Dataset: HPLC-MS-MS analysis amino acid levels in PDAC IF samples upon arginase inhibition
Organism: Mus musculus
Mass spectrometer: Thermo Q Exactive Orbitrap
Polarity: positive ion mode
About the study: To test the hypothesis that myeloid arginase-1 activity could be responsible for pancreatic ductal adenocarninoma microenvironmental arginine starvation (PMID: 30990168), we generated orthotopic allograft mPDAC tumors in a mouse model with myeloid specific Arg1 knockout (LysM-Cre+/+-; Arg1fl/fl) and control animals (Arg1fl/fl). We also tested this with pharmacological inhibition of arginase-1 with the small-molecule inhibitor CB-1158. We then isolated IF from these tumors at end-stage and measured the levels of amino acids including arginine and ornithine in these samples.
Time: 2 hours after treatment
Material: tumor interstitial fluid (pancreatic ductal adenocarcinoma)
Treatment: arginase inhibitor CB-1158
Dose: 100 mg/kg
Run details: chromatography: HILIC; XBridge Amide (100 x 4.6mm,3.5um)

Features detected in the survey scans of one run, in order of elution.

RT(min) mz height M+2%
8.28 120.9661 1.3e6 -
8.28 104.9921 1.3e6 -
8.30 110.0269 3.7e6 6
8.30 81.0446 1.8e6 -
8.30 118.1224 1.5e6 -
8.32 132.0658 1.1e7 -
8.32 146.0809 1.3e6 -
8.32 247.1662 1.2e6 -
8.35 116.0704 6.9e6 -
8.35 118.0861 6.8e6 -
8.35 110.0269 5.5e6 4
8.35 64.0159 3.3e6 -
8.35 175.1073 1.1e6 -
8.35 162.0767 9.7e5 -
8.42 162.1121 4.5e8 -
8.42 132.0667 1.4e7 -
8.42 184.0941 3.9e6 -
8.42 200.0679 3.1e6 8
8.45 90.0548 5.0e7 -
8.45 94.0619 1.3e7 -
8.45 323.2167 2.3e6 -
8.45 163.1095 1.5e6 12
8.47 132.0765 4.4e8 -
8.47 263.1458 2.6e7 1
8.47 133.0798 1.9e7 1
8.47 170.0322 1.5e7 6
8.47 154.0584 1.3e7 -
8.47 116.0705 5.5e6 -
8.47 114.0660 4.8e6 -
8.47 133.0736 4.6e6 -
8.47 162.1053 2.9e6 -
8.47 136.0478 2.9e6 -
8.47 285.1274 1.2e6 -
8.47 105.1102 1.2e6 -
8.47 293.1812 1.0e6 -
8.49 83.0602 7.5e6 -
8.49 74.0599 1.3e6 -
8.49 190.1294 1.0e6 -
8.52 132.0714 2.3e6 -
8.54 114.0661 5.6e6 -
8.56 120.0654 2.7e7 -
8.56 125.0758 2.5e7 1
8.56 64.0159 2.1e6 -
8.56 411.1606 1.0e6 -
8.59 389.1785 1.3e7 2
8.61 280.0915 2.8e7 1
8.61 229.1543 1.2e6 -
8.64 207.1449 1.0e6 -
8.66 172.0667 2.8e6 -
8.66 308.0902 2.7e6 -
8.66 102.0548 1.8e6 -
8.68 258.1096 4.8e8 1
8.68 118.0609 1.3e7 -
8.68 316.1624 9.9e6 -
8.68 333.1777 6.7e6 2
8.68 375.1629 1.5e6 -
8.68 326.1072 1.1e6 -
8.71 76.0392 6.5e6 -
8.71 204.1227 1.4e6 -
8.71 126.0218 1.1e6 -
8.71 90.0912 1.0e6 -
8.73 296.0653 5.6e7 6
8.73 76.0756 1.8e7 -
8.73 148.0663 1.5e6 96
8.73 148.0553 1.3e6 -
8.73 170.0920 1.2e6 -
8.73 79.0429 1.1e6 -
8.76 148.0602 2.0e8 1
8.76 154.0739 1.9e7 -
8.76 136.0636 1.6e6 -
8.78 147.0762 1.2e8 1
8.78 130.0497 6.9e7 -
8.78 146.1175 4.1e7 1
8.78 76.0756 2.1e7 -
8.78 151.1438 1.8e7 -
8.78 104.1068 8.1e6 -
8.78 79.9896 5.9e6 -
8.78 171.0761 3.9e6 -
8.78 84.0443 3.1e6 -
8.78 104.0704 2.0e6 -
8.81 185.0320 9.7e6 7
8.81 126.1024 2.2e6 -
8.83 147.1205 3.4e6 -
8.83 146.1650 1.3e6 -
8.85 216.0628 1.9e7 1
8.85 79.9896 1.2e7 -
8.85 223.9718 5.8e6 12
8.85 245.2332 2.6e6 -
8.85 203.2227 1.3e6 -
8.85 207.0139 1.2e6 -
8.88 222.9878 1.0e7 14
8.88 254.0187 8.3e6 6
8.88 162.0758 3.0e6 10
8.88 114.0315 2.5e6 -
8.88 261.9277 1.0e6 -
8.90 160.1330 3.0e7 -
8.90 79.9896 1.5e7 -
8.90 134.0447 6.1e6 -
8.90 156.0765 5.2e6 -
8.90 184.0732 4.9e6 7
8.90 291.9744 4.2e6 13
8.90 151.9508 1.6e6 -
8.90 139.0550 1.5e6 -
8.90 394.0420 1.1e6 13
8.90 320.9645 9.9e5 -
8.92 209.9563 7.4e6 14
8.92 165.0878 7.2e6 -
8.92 198.0888 4.8e6 7
8.92 214.9667 1.7e6 -
8.92 62.0602 9.7e5 -
8.92 200.0680 9.7e5 -
8.95 133.0607 4.4e6 -
8.95 247.9121 1.9e6 18
8.95 110.0569 1.1e6 -
8.95 106.0498 1.1e6 -
8.97 181.1195 4.5e7 1
8.97 219.0753 3.4e7 6
8.97 164.0930 9.9e6 -
8.97 181.9613 3.9e6 12
8.97 185.9685 3.5e6 -
8.97 176.1028 3.0e6 -
8.97 208.9723 2.4e6 13
8.97 214.0586 2.1e6 -
8.97 120.9661 2.0e6 -
8.97 180.1161 1.4e6 -
8.97 240.9993 1.2e6 -
8.97 136.9455 1.1e6 -
8.97 218.0720 1.1e6 -
8.97 252.0144 1.0e6 -
9.00 79.9897 1.6e7 -
9.00 257.0312 1.5e7 13
9.02 176.8751 5.2e6 -
9.02 94.9295 2.8e6 -
9.02 355.0077 2.8e6 -
9.02 452.9847 1.3e6 -
9.02 220.9012 1.2e6 -
9.02 178.8732 1.1e6 -
9.05 136.9400 1.9e8 15
9.05 234.9168 8.3e7 22
9.05 332.8935 3.8e7 28
9.05 79.9896 2.1e7 9
9.05 430.8703 8.1e6 32
9.05 166.9505 3.8e6 11
9.05 112.8956 3.6e6 -
9.05 122.9244 1.7e6 -
9.05 120.1033 1.5e6 -
9.05 318.8779 1.4e6 -
9.05 238.9130 1.4e6 -
9.05 114.8926 1.0e6 -
9.05 336.8893 1.0e6 -
9.05 140.9362 1.0e6 -
9.05 290.8831 9.4e5 -
9.07 64.0159 6.3e6 -
9.07 339.0338 1.2e6 -
9.09 316.9196 3.9e7 21
9.09 104.9922 1.3e7 -
9.09 414.8964 9.4e6 30
9.09 241.0572 4.0e6 -
9.09 203.1014 3.8e6 -
9.09 496.8995 3.5e6 8
9.09 160.9012 2.9e6 -
9.09 302.9042 1.1e6 -
9.12 218.9430 7.3e7 14
9.12 64.0159 2.1e7 -
9.12 398.9224 1.6e7 18
9.12 258.9355 1.0e6 -
9.14 300.9458 5.7e7 13
9.14 120.9661 5.3e7 8
9.14 382.9486 2.6e7 13
9.14 480.9256 7.9e6 20
9.14 144.9273 2.3e6 -
9.14 161.9926 1.7e6 -
9.14 286.9302 1.6e6 -
9.14 150.9766 1.5e6 -
9.14 225.0833 1.4e6 -
9.14 324.9070 9.8e5 -
9.16 104.9922 1.2e8 -
9.16 202.9690 9.0e7 7
9.16 64.0159 4.1e7 -
9.16 105.0422 2.2e7 -
9.16 464.9515 1.6e7 13
9.16 270.9563 2.6e6 -
9.16 242.9614 1.5e6 -
9.19 296.0655 1.8e6 -
9.19 280.0917 1.6e6 -
9.19 260.9277 1.6e6 -
9.19 156.0419 1.2e6 -
9.21 284.9719 1.0e8 7
9.21 308.9329 1.4e6 -
9.21 352.9591 1.0e6 -
9.24 64.0159 6.2e7 -
9.24 366.9746 4.3e7 6
9.24 448.9776 2.5e7 7
9.28 269.0124 1.5e6 -
9.31 104.9922 2.2e8 -
9.31 254.9825 6.5e6 -
9.31 172.9795 2.2e6 -
9.31 336.9850 2.0e6 -
9.31 433.0150 1.0e6 -
9.33 64.0159 7.9e7 -
9.38 187.0016 1.5e6 -
9.38 90.9765 1.4e6 -
9.40 187.0035 1.8e6 -
9.43 64.0159 7.8e7 -
9.43 105.0421 3.8e7 -
9.43 104.1069 1.1e7 -
9.43 80.9477 1.8e6 -
9.43 162.9506 1.2e6 -
9.43 186.9837 1.1e6 -
9.43 217.0054 9.9e5 -
9.43 268.9784 9.8e5 -
9.45 244.9536 3.9e6 -
9.45 135.0026 3.7e6 -
9.45 296.0653 2.8e6 -
9.45 326.9563 1.9e6 -
9.45 280.0916 1.6e6 -
9.45 408.9590 1.6e6 -
9.45 299.0084 1.4e6 -
9.45 418.9881 1.4e6 -
9.45 156.0418 1.3e6 -
9.45 246.9507 1.2e6 -
9.45 490.9618 1.2e6 -
9.45 82.0262 1.1e6 -
9.45 134.0186 9.4e5 -
9.47 64.0159 8.0e7 -
9.47 146.0186 4.9e7 -
9.47 228.0215 3.9e6 -
9.50 186.9950 3.2e8 1
9.50 268.9979 3.0e8 1
9.50 351.0006 1.3e8 2
9.50 433.0036 8.0e7 2
9.54 104.9921 2.2e8 -
9.54 186.9918 6.2e6 -
9.54 186.9862 2.6e6 -
9.57 64.0159 7.1e7 -
9.64 268.9920 4.6e6 -
9.66 186.9877 2.3e6 -
9.68 104.9959 1.2e6 -
9.71 83.0602 4.2e6 -
9.73 64.0159 7.4e7 -
9.73 268.9861 2.8e6 -
9.76 105.0421 3.4e7 -
9.76 165.0132 2.9e6 -
9.78 64.0159 6.7e7 -
9.85 83.0602 3.8e6 -
9.87 269.0132 1.5e6 -
9.90 187.0039 1.7e6 -
9.92 433.0151 9.6e5 -
9.94 135.0026 2.7e6 -
9.94 104.9960 1.3e6 -
9.94 62.9818 9.9e5 -
9.97 64.0159 6.6e7 -
9.97 105.9954 5.1e6 -
10.04 269.0132 1.5e6 -
10.09 226.9875 1.1e7 1
10.09 292.9590 9.0e6 -
10.09 374.9618 5.0e6 -
10.09 456.9648 1.8e6 -
10.11 128.9533 1.6e7 1
10.11 242.9614 1.5e6 -
10.11 308.9328 1.2e6 -
10.11 270.9772 1.2e6 -
10.14 83.0602 4.8e6 -
10.14 164.9298 1.6e6 -
10.14 106.9714 1.1e6 -
10.16 62.9819 1.8e6 -
10.16 207.9718 1.3e6 -
10.18 64.0159 2.7e7 -
10.21 142.9479 1.7e6 -
10.23 144.9273 2.9e6 -
10.26 112.0868 1.3e7 -
10.28 185.9901 2.5e6 -
10.28 222.0047 9.9e5 -
10.31 146.1650 6.0e6 -
10.31 164.0081 2.9e6 -
10.31 104.1069 2.5e6 -
10.31 78.9556 9.5e5 -
10.33 74.0600 1.4e6 -
10.36 114.0661 3.1e6 -
10.43 83.0603 5.4e6 -
10.43 104.1069 2.5e6 -
10.48 142.0263 9.1e6 1
10.48 129.1021 2.5e6 -
10.53 83.0603 5.0e6 -
10.58 268.9981 4.1e6 -
10.58 351.0007 1.0e6 -
10.63 81.0447 1.3e6 -
10.71 118.0861 1.7e6 -
10.83 206.0550 3.6e6 -
10.96 81.0447 1.1e6 -
10.99 118.0861 1.7e6 -
11.06 114.0661 3.0e6 -
11.06 116.0705 1.6e6 -
11.09 104.1069 1.5e6 -
11.21 184.0730 2.1e7 -
11.24 222.0289 1.7e6 -
11.34 118.0861 1.7e6 -
11.42 83.0603 4.0e6 -
11.49 90.0548 1.8e6 -
11.72 83.0603 5.0e6 -
11.72 90.0549 1.9e6 -
11.75 203.1499 6.3e6 -
11.75 118.0861 1.8e6 -
11.75 81.0447 1.2e6 -
11.80 75.0755 3.7e6 -
11.80 64.0159 1.9e6 -
11.80 115.0864 1.1e6 -
11.80 60.0446 9.7e5 -
11.87 140.1122 1.4e6 -
11.87 189.1342 1.1e6 -
11.87 178.0635 9.7e5 -
11.94 122.0844 8.0e7 -
11.94 122.0968 2.9e7 -
11.94 133.0970 1.3e7 -
11.94 75.0755 6.2e6 -
11.94 116.0705 5.5e6 -
11.94 121.0810 2.7e6 -
11.94 140.1019 1.7e6 -
11.94 115.0865 1.5e6 -
11.94 140.1134 1.4e6 -
11.97 140.1077 2.3e8 -
11.97 139.1046 8.1e6 -
11.99 155.1266 3.1e6 -
11.99 139.1107 2.2e6 -
11.99 279.2081 1.5e6 -
12.02 246.1808 3.2e6 1
12.02 121.0940 9.7e5 -
12.02 137.1034 9.5e5 -
12.04 75.0755 5.5e6 -
12.04 140.1025 1.7e6 -
12.06 64.0159 1.7e6 -
12.19 114.0661 3.1e6 -
12.19 90.0549 2.0e6 -
12.19 357.2487 1.3e6 4
12.21 185.1269 4.9e7 -
12.21 175.1187 1.8e7 -
12.21 189.1593 1.5e7 -
12.21 184.1236 2.2e6 -
12.21 118.0861 1.8e6 -
12.24 147.1125 3.2e7 -
12.24 155.1267 1.6e7 -
12.24 130.0861 9.1e6 -
12.24 137.1034 2.4e6 -
12.24 148.1158 2.2e6 -
12.31 83.0603 4.6e6 -
12.31 161.1281 3.6e6 -
12.56 137.1034 1.1e6 -
12.63 83.0603 4.2e6 -
12.73 83.0603 4.4e6 -
12.96 122.0971 6.8e6 -
13.01 118.0861 1.7e6 -
13.01 74.0600 1.2e6 -
13.04 83.0603 4.6e6 -
13.54 83.0603 5.3e6 -
13.74 83.0603 4.8e6 -
14.23 118.0862 1.5e6 -
14.23 81.0447 1.2e6 -
14.53 60.0446 1.5e6 -
